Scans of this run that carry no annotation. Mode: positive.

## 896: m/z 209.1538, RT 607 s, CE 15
VS [over 70%]: [109.0651 209.1540]
S [30 to 70%]: [105.0711 113.1366 143.0871 165.8908 188.9365]
M [10 to 30%]: [204.1289]

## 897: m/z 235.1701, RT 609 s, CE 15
VS [over 70%]: [117.0578 137.0582 173.1165 181.1152]
S [30 to 70%]: [125.0616 135.0932 200.0098 235.1712]

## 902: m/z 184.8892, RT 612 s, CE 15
VS [over 70%]: [144.0828 144.0873]
S [30 to 70%]: [103.0367 130.0423]

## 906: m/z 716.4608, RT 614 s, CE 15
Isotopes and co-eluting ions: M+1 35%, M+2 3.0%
VS [over 70%]: [716.4644]
M [10 to 30%]: [116.0265 200.9603 237.1021 391.2754 432.4520 451.4243 452.4649 475.2228 475.3937 485.3194 494.6902 495.9047 500.5320 513.7085 518.9995 519.0514 536.0645 537.8183 545.9712 548.0236 551.5825 566.8570 589.8312 607.4792 624.5839 644.0024 688.1502]

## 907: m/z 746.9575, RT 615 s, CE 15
VS [over 70%]: [433.4790 492.6510 646.0134]
S [30 to 70%]: [158.0342 170.1365 242.9243 305.8675 326.0214 376.2527 383.4612 434.4768 445.8708 466.6643 472.4116 495.0239 512.3411 531.9455 537.0739 539.8933 553.1365 602.2352 609.9235 623.9440 648.3991 651.0931 671.2620 682.3852 717.5637]

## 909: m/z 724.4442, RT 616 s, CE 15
VS [over 70%]: [724.4395]
M [10 to 30%]: [334.3480 341.1237 343.1247 386.7585 405.3085 449.8619 465.8127 569.6575 581.3347 597.6149 613.8177 630.8702 631.3147 638.5895 671.3922 692.2668]
W [up to 10%]: [216.8375 279.9363 311.0010 311.2917 399.1110 422.8680 467.5408 569.9356 601.0074 647.3611 696.1080]

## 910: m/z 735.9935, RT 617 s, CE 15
VS [over 70%]: [267.9305 349.0362 523.9857 700.3902 702.4286]
S [30 to 70%]: [203.8616 228.8887 361.7567 370.1117 441.3089 455.8057 465.8818 475.8997 517.0605 603.4100 624.1633 652.5487 687.7546 694.5886 694.7479 694.9524 720.0853]

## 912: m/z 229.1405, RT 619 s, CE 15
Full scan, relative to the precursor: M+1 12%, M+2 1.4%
VS [over 70%]: [229.1409]
M [10 to 30%]: [111.1422 140.0194 144.0473 146.0725 146.8236 152.0385 170.0025 175.0876 194.8670 201.0446 223.1095]
W [up to 10%]: [100.9560 106.8741 125.9043 135.8960 148.1258 151.0322 151.1518 165.8647 174.1288 178.8180 189.8141 189.8772 190.8880 197.0413 207.9750 216.0568]

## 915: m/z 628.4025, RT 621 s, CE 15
VS [over 70%]: [279.7052 280.0638 628.4014]
S [30 to 70%]: [136.0519 280.1285 280.1954 364.1371 577.0650]
M [10 to 30%]: [158.0293 232.8940 269.2021 279.7711 281.0300 281.1024 281.1625 293.0971 324.0501 337.8698 549.8513 579.8242 598.5912 608.0196 614.3628]
W [up to 10%]: [193.0420 287.1226 379.8718 470.2668 518.8411]

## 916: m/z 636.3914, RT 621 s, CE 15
VS [over 70%]: [636.3824]
S [30 to 70%]: [214.9044 316.9564 327.1111 337.0152 365.1753 415.0240 584.3699 606.3897]
M [10 to 30%]: [207.8159 208.0538 250.8682 265.0791 284.8164 333.0664 348.8116 509.0180 605.2486 636.3951]

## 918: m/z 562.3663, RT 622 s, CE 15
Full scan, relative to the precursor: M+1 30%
VS [over 70%]: [562.3648]
W [up to 10%]: [133.1366 135.0544 142.9859 145.9453 186.2371 189.9074 249.1514 254.7555 258.2990 296.7531 327.0115 339.8895 346.8782 362.9635 393.0952 419.1089 438.7202 444.6953 447.0299 468.9027 480.6755 486.7907 490.6671 515.0444 531.2043 537.8044 541.7731]

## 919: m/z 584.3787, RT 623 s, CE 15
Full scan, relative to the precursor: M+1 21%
VS [over 70%]: [347.7835 424.7627]
S [30 to 70%]: [158.9604 170.9642 236.1167 238.7814 239.2436 244.0336 261.7245 284.9713 295.9553 373.9573 403.9720 407.2486 424.7113 429.9046 440.3042 446.8911 455.2975 472.4399 474.2180 485.8971 495.2094 507.3285 551.0897 554.5765 558.6393 584.3752]

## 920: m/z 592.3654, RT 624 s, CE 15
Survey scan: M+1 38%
VS [over 70%]: [185.8888 559.6006]
S [30 to 70%]: [350.0361 456.3051 512.8480]
M [10 to 30%]: [315.1596 317.1692 320.7576 322.0728 335.8102 362.7944 371.9662 389.8228 399.2838 412.6631 422.8989 447.3138 461.4942 461.7111 516.1654 544.5939 547.0271]

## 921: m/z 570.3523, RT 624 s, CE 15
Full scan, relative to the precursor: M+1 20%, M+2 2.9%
VS [over 70%]: [466.0850]
S [30 to 70%]: [216.8374 300.9338 319.0661 364.7957 397.0174 407.4937 436.8540 448.8842 484.9717 540.3401 540.3647 554.9880]
M [10 to 30%]: [185.8875 317.9198 358.2387 453.2501 488.3380 510.6006 523.5034 540.6572]

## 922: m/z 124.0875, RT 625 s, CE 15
VS [over 70%]: [124.0893]

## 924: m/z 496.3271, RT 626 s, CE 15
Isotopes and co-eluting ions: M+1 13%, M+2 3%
VS [over 70%]: [496.3280]
S [30 to 70%]: [334.2454]
M [10 to 30%]: [161.1613 197.9377 244.0984 255.8240 262.0852 269.9988 303.3606 329.7141 333.7462 372.4153 381.9771 412.3185 482.5835]
W [up to 10%]: [108.9524 183.1450 216.1533 218.0772 241.0554 280.2574 303.8489 355.1547 358.3936 382.1275 394.6915 454.2251 476.3600]

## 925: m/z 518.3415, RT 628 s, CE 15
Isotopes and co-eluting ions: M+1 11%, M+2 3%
VS [over 70%]: [452.0204]
S [30 to 70%]: [485.0449]
M [10 to 30%]: [178.9720 326.8100 402.9008 511.0910]

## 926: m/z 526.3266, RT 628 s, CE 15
VS [over 70%]: [182.8931 263.9575 312.9807 493.2182]
S [30 to 70%]: [141.8985 247.0094 266.0809 274.8732 311.0803 393.0975 452.1805 480.7177]

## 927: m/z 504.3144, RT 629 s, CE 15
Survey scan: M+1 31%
VS [over 70%]: [119.1082 126.9743 305.1645 323.7164 367.0364 431.2488]

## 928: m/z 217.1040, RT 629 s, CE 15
VS [over 70%]: [149.0967 149.1115 150.0428 150.1039 189.0806]
S [30 to 70%]: [118.0671 119.0188 121.0658 151.0323 155.0785 159.0881 162.0311 163.0676 173.0864 178.0954 189.1074 190.0887 217.1026]

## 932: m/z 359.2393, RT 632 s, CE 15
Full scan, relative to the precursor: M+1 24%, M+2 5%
VS [over 70%]: [114.0353 359.2416]
S [30 to 70%]: [157.0895 158.0305 200.8616 214.9940 300.6965 342.8013 348.7206 356.1960]

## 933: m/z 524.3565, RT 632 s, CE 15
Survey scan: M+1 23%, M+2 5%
VS [over 70%]: [163.0728 299.1608 373.0646 453.3176]
S [30 to 70%]: [176.1449 180.9604 186.9080 236.8476 245.7812 274.1372 278.7777 318.7841 323.0477 325.0945 338.7005 359.6876 376.9164 384.2670 388.6950 391.1909 452.1898 488.3205 490.8224]

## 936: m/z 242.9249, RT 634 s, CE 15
VS [over 70%]: [117.0453 121.9980 134.0480 153.9850 158.9063 160.8659 227.0375 234.0649 235.7507 241.0930]
S [30 to 70%]: [100.8861 108.0672 121.0638 124.1089 133.0995 135.1744 140.0975 145.0673 151.9148 158.1531 175.9651 180.9804 189.1797 220.8304 223.1969 226.0713 232.9437 240.1300]

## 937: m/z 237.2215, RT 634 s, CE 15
VS [over 70%]: [121.1403 190.0660]
S [30 to 70%]: [144.0615 149.0603 191.0374 205.1022]

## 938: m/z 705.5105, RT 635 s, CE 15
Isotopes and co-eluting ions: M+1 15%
VS [over 70%]: [429.9510 479.5238]
S [30 to 70%]: [191.0312 255.8144 364.7836 427.4713 442.8106 473.1333 477.0591 499.3729 526.6221 528.5732 574.0943 583.5245 597.1613 602.9664 692.4918]
M [10 to 30%]: [144.9310 381.8842 422.9103 467.8432 480.1763 501.2332 551.0906 564.5753 568.7320 572.7248 625.7562]

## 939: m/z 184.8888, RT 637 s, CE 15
VS [over 70%]: [156.0833]
S [30 to 70%]: [104.9958 141.0678 168.8263]

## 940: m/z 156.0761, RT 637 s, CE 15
VS [over 70%]: [141.0528]
S [30 to 70%]: [106.4037 140.9771]
M [10 to 30%]: [143.0730]

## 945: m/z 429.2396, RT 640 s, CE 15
VS [over 70%]: [245.1058]
S [30 to 70%]: [107.8502 283.2621 289.0033 326.1582 328.8958 352.9729 380.8108]
M [10 to 30%]: [158.0291 173.0250 174.0441 286.1052 339.0455 349.0240]

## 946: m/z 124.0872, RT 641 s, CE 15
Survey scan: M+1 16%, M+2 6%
VS [over 70%]: [124.0859]

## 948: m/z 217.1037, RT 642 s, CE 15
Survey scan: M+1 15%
VS [over 70%]: [100.8533 115.9074 209.8784 211.0945]
S [30 to 70%]: [106.0794 108.1494 112.8469 120.9124 121.1215 124.9185 131.0193 138.1202 140.0888 145.0631 160.9922 162.7995 166.1463 171.0231 175.2274 181.2012 187.8443 190.7718 191.9918 192.1417 195.0205 203.2353 215.0869 217.1042]

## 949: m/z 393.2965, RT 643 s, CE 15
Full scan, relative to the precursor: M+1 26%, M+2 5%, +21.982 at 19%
VS [over 70%]: [122.0137 324.2019 381.4616]
S [30 to 70%]: [133.0782 147.1119 165.1615 223.7748 223.9101 259.0655 269.9989 272.1454 277.0441 286.9493 289.0636 311.7354 316.8743 324.3919 349.0240 354.3447 367.3888 390.7914]

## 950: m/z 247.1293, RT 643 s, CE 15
VS [over 70%]: [120.0798 124.0883]
S [30 to 70%]: [109.1030 117.0694 120.0695 141.0930 159.0749 160.1099 177.1465 228.0733 237.8427]

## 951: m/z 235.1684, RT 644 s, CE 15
VS [over 70%]: [100.0356 137.0607]
S [30 to 70%]: [178.1258 235.1673]

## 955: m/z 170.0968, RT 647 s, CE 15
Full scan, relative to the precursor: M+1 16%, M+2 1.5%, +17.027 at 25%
VS [over 70%]: [139.3244 152.0661 170.0938]

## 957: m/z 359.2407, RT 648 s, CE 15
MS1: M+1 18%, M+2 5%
VS [over 70%]: [359.2421]
M [10 to 30%]: [129.0198 240.1064 246.1114 313.1985 314.0685 317.2457 345.1073]

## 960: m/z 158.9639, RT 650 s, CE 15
VS [over 70%]: [116.0618]
S [30 to 70%]: [107.0604 107.8970 112.1305 117.0694 118.9226 128.0637 153.9417 154.0235]
M [10 to 30%]: [120.9268]

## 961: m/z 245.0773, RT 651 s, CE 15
VS [over 70%]: [173.0548 175.0757]
S [30 to 70%]: [109.0670 124.0883 125.8609 137.0837 202.0998 210.2612 234.1930]
M [10 to 30%]: [131.0754]

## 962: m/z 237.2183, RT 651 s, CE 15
VS [over 70%]: [111.0802 150.1125 160.0719]
S [30 to 70%]: [109.0271 142.0790 164.1382 184.0226 191.0342 198.0454 210.1287 217.0581 224.0999]

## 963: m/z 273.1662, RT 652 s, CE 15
VS [over 70%]: [145.0995 189.0867 190.1129 236.7462]
S [30 to 70%]: [133.0934 187.0486 203.1029]

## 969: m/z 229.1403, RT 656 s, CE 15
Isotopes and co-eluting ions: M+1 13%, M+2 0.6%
VS [over 70%]: [229.1377]
S [30 to 70%]: [105.0329 112.0474 117.0597 190.1004 217.0799]
M [10 to 30%]: [111.1398 128.8589 134.0984 135.0436 147.0128 147.0814 149.0886 151.0375 171.0883 187.1858 187.9322 197.0361 202.0938]

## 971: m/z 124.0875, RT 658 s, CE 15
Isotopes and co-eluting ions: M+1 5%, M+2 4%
VS [over 70%]: [124.0897]

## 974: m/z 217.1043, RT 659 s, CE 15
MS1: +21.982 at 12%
VS [over 70%]: [100.1056 143.0698 148.8306 197.8958 208.8219]
S [30 to 70%]: [104.9858 108.9162 128.9575 133.0011 133.8496 144.0215 147.0076 152.8855 156.9736 159.0897 165.0655 168.0446 175.2108 176.0884 176.7954 177.1401 188.7950 190.7700 197.7992 201.1221 214.1088 217.1038]
M [10 to 30%]: [147.1295]

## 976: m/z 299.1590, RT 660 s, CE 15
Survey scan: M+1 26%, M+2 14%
VS [over 70%]: [162.1275 163.0331 184.8886 257.1409]
S [30 to 70%]: [185.0956 257.9196 288.0415]

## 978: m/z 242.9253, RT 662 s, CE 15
VS [over 70%]: [115.0247 216.1381]
S [30 to 70%]: [106.8482 108.0740 123.8789 131.0417 136.9281 141.0915 145.8849 148.1717 150.1042 161.8249 164.9510 185.0717 189.0052 193.9039 194.7795 196.8676 203.8331 211.1186 220.9957 225.0822 229.8351 230.7565 236.1008 237.9823]
M [10 to 30%]: [172.0488 180.9690]

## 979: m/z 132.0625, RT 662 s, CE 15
VS [over 70%]: [113.1418]

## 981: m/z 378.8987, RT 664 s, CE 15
VS [over 70%]: [181.0511 215.2312 274.8796]
S [30 to 70%]: [116.9094 155.0400 232.1289]

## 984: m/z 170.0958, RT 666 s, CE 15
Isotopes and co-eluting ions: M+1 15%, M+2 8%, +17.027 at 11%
VS [over 70%]: [170.0995]
S [30 to 70%]: [153.9429 157.0473 158.0989]

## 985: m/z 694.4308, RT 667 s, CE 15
VS [over 70%]: [694.4272]
S [30 to 70%]: [192.1666 254.8263 441.4696 469.3662 504.4154 555.2661 596.7579 664.4123 664.4259]
M [10 to 30%]: [224.8433 254.8905 266.2929 279.1935 286.8277 390.4061 398.1229 415.3430 548.1613 570.7764 591.7257 598.9193 603.8588 608.6292 648.0906 651.2648 654.9462 664.9291]

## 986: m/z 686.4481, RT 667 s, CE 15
VS [over 70%]: [686.4472]
M [10 to 30%]: [216.8404 268.8257]
W [up to 10%]: [200.8632 282.6866 290.0854 341.0146 349.0340 353.9046 398.1572 411.3453 437.2924 442.1793 442.2275 505.1125 507.5224 546.7927 553.1135 553.9484 559.3873 566.8047 618.3746 625.2774 631.8691 633.5965 635.3755 639.7827 674.9388]

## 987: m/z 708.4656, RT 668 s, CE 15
VS [over 70%]: [224.9669 311.0853 312.1347 502.2025 538.6198 587.5111 616.0829]
S [30 to 70%]: [216.8367 232.8935 242.9250 243.9466 300.0487 313.1087 327.0795 368.7748 368.8673 370.9635 413.9734 508.1138 554.7692 569.9388 574.9660 600.7764 628.3935 665.2941 682.5931 708.4643]

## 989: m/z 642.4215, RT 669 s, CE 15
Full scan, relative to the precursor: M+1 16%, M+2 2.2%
VS [over 70%]: [642.4183]
W [up to 10%]: [103.8967 116.1514 119.1332 195.0227 218.8050 282.8059 286.0038 299.3311 315.2184 366.7723 375.1807 401.4933 421.4296 458.0248 476.9361 488.3698 489.5261 502.3712 503.3730 513.1927 513.5322 518.9674 522.0405 533.1003 600.8482 603.2086 625.6450]

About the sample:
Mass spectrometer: Waters SYNAPT G2-S
